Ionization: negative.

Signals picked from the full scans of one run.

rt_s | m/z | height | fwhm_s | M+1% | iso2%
28 | 161.890 | 6.1e0 | 4 | - | -
29 | 146.937 | 1.8e1 | 13 | - | -
29 | 173.866 | 1.7e1 | 5 | - | -
30 | 162.979 | 9.9e0 | 3 | - | -
30 | 116.925 | 1.5e1 | 4 | - | -
30 | 100.929 | 1.0e1 | 4 | - | -
31 | 137.008 | 5.6e1 | 18 | - | -
31 | 164.895 | 8.1e0 | 4 | - | -
31 | 134.985 | 8.7e0 | 4 | - | -
31 | 229.013 | 6.1e0 | 5 | - | -
32 | 118.990 | 1.1e1 | 5 | - | -
33 | 162.893 | 6.1e0 | 4 | - | -
33 | 180.898 | 5.1e0 | 6 | - | -
35 | 116.926 | 1.7e1 | 10 | - | -
36 | 178.980 | 7.1e0 | 3 | - | -
36 | 134.987 | 1.3e1 | 4 | - | -
39 | 162.981 | 1.1e1 | 5 | - | -
39 | 263.863 | 8.0e0 | 5 | - | -
40 | 102.950 | 2.7e1 | 7 | - | -
40 | 178.977 | 1.4e1 | 3 | - | -
40 | 162.890 | 9.1e0 | 4 | - | -
40 | 118.990 | 7.1e0 | 7 | - | -
41 | 183.012 | 1.8e1 | 8 | - | -
41 | 173.870 | 1.3e1 | 5 | - | -
41 | 103.919 | 1.3e1 | 9 | - | -
42 | 148.942 | 5.1e0 | 3 | - | -
43 | 175.964 | 1.6e1 | 4 | - | -
43 | 616.884 | 5.4e1 | 2 | - | -
43 | 646.848 | 4.4e1 | 3 | - | -
43 | 146.956 | 4.4e1 | 4 | - | -
44 | 102.986 | 2.3e1 | 4 | - | -
44 | 662.823 | 2.2e1 | 3 | - | -
44 | 786.797 | 1.4e1 | 3 | - | -
44 | 116.985 | 4.2e1 | 4 | - | -
47 | 1374.398 | 5.1e1 | 4 | - | -
47 | 381.846 | 6.3e1 | 3 | - | -
47 | 1814.158 | 5.8e1 | 3 | - | -
48 | 1141.482 | 6.1e1 | 3 | - | -
49 | 1214.431 | 5.2e1 | 4 | - | -
49 | 1375.391 | 4.5e1 | 4 | - | -
51 | 345.998 | 4.2e1 | 2 | - | -
51 | 469.786 | 3.7e1 | 3 | - | -
51 | 340.089 | 3.1e1 | 4 | - | -
51 | 507.720 | 2.5e1 | 4 | - | -
53 | 152.993 | 1.7e1 | 4 | - | -
54 | 107.992 | 6.2e1 | 6 | - | -
54 | 604.993 | 3.1e1 | 4 | - | -
55 | 700.961 | 4.6e1 | 2 | - | -
55 | 504.747 | 3.2e1 | 4 | - | -
55 | 117.015 | 2.4e1 | 3 | - | -
55 | 165.905 | 3.2e1 | 3 | - | -
56 | 549.046 | 3.3e1 | 5 | - | -
56 | 463.021 | 4.2e1 | 4 | - | -
56 | 457.019 | 2.8e1 | 6 | - | -
57 | 261.073 | 6.0e1 | 4 | - | -
57 | 224.064 | 5.3e1 | 3 | - | -
57 | 101.023 | 4.3e1 | 3 | - | -
57 | 161.045 | 5.5e1 | 2 | - | -
57 | 306.068 | 5.2e1 | 5 | - | -
57 | 763.205 | 5.0e1 | 3 | - | -
57 | 620.008 | 3.7e1 | 4 | - | -
57 | 149.044 | 3.4e1 | 6 | - | -
57 | 941.039 | 2.3e1 | 4 | - | -
58 | 491.989 | 6.1e1 | 5 | - | -
58 | 938.013 | 5.9e1 | 4 | - | -
58 | 638.024 | 5.0e1 | 3 | - | -
58 | 560.963 | 3.5e1 | 2 | - | -
58 | 477.027 | 6.0e1 | 9 | - | -
58 | 693.865 | 5.1e1 | 4 | - | -
58 | 798.008 | 3.0e1 | 4 | - | -
59 | 195.906 | 2.5e1 | 3 | - | -
59 | 628.905 | 1.8e1 | 5 | - | -
59 | 678.912 | 3.4e1 | 3 | - | -
60 | 362.714 | 3.5e1 | 6 | - | -
60 | 910.919 | 1.5e1 | 3 | - | -
60 | 738.927 | 4.6e1 | 6 | - | -
60 | 492.989 | 3.5e1 | 4 | - | -
60 | 360.714 | 3.2e1 | 4 | - | -
60 | 613.956 | 2.4e1 | 7 | - | -
60 | 536.031 | 2.0e1 | 4 | - | -
60 | 563.135 | 1.6e1 | 4 | - | -
60 | 406.756 | 1.6e1 | 3 | - | -
61 | 567.041 | 4.2e1 | 4 | - | -
61 | 617.962 | 2.6e1 | 4 | - | -
61 | 603.979 | 2.3e1 | 7 | - | -
61 | 116.924 | 1.7e1 | 5 | - | -
61 | 195.809 | 1.5e1 | 3 | - | -
61 | 142.997 | 3.9e1 | 9 | - | -
62 | 763.216 | 1.7e1 | 4 | - | -
63 | 179.055 | 5.2e1 | 6 | - | -
63 | 540.047 | 2.3e1 | 4 | - | -
63 | 618.957 | 2.2e1 | 9 | - | -
63 | 145.015 | 2.2e1 | 6 | - | -
64 | 306.893 | 1.4e1 | 4 | - | -
64 | 163.060 | 1.5e1 | 6 | - | -
64 | 504.755 | 7.6e0 | 4 | - | -
65 | 617.941 | 2.9e1 | 3 | - | -
65 | 173.013 | 1.7e1 | 3 | - | -
65 | 368.815 | 1.6e1 | 2 | - | -
66 | 738.908 | 2.5e1 | 4 | - | -
